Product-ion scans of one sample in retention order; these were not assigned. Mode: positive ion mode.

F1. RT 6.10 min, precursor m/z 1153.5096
BEGIN PEAKS
(1107.503 100)
(1125.511 62)
(1113.521 60)
(1114.528 53)
(1126.518 51)
(1108.507 46)
(1109.512 27)
(1115.527 16)
(523.097 10)
(1127.524 10)
END PEAKS

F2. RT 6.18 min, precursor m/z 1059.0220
BEGIN PEAKS
(477.123 100)
(478.125 19)
(145.048 18)
(423.361 10)
(301.085 10)
(479.120 9)
(415.128 8)
(127.037 8)
(101.026 6)
(85.027 6)
END PEAKS

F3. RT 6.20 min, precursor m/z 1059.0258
BEGIN PEAKS
(477.123 100)
(478.124 14)
(423.358 10)
(127.040 9)
(408.381 8)
(415.127 8)
(145.049 7)
(409.374 7)
(385.110 6)
END PEAKS

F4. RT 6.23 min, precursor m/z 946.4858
BEGIN PEAKS
(946.486 100)
(361.075 30)
(299.077 4)
(362.080 3)
(343.068 3)
(363.081 2)
(145.055 2)
END PEAKS

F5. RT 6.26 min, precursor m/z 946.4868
BEGIN PEAKS
(946.486 100)
(361.075 36)
(343.075 6)
(299.074 4)
END PEAKS

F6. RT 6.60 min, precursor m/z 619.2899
BEGIN PEAKS
(540.007 100)
(477.991 38)
(558.018 35)
(393.970 20)
(475.994 20)
(455.987 19)
(413.980 16)
(415.973 15)
(331.955 14)
(541.008 10)
END PEAKS

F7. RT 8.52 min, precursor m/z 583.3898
BEGIN PEAKS
(583.390 100)
(580.594 7)
(128.953 6)
(283.269 6)
(558.021 5)
END PEAKS

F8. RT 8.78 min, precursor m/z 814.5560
BEGIN PEAKS
(184.073 100)
(814.559 20)
(185.078 8)
(140.068 7)
(226.953 5)
END PEAKS

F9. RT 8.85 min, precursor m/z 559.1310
BEGIN PEAKS
(559.132 100)
(226.953 4)
(225.052 3)
END PEAKS

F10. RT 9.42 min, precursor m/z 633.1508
BEGIN PEAKS
(633.151 100)
(226.948 6)
(283.267 4)
(631.426 4)
(226.878 4)
(357.063 4)
END PEAKS

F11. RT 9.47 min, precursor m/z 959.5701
BEGIN PEAKS
(959.568 100)
(681.349 12)
(226.950 6)
END PEAKS

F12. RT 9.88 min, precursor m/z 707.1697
BEGIN PEAKS
(707.168 100)
(184.074 6)
(184.890 5)
(80.948 4)
(705.494 4)
(355.068 4)
END PEAKS

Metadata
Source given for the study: food metagenome
Acquired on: maXis
Sample: extract: methanol; method: C18 RP-UHPLC maXis positive; material: peanut powder with amylase
Project: Peanut powders and RUSF
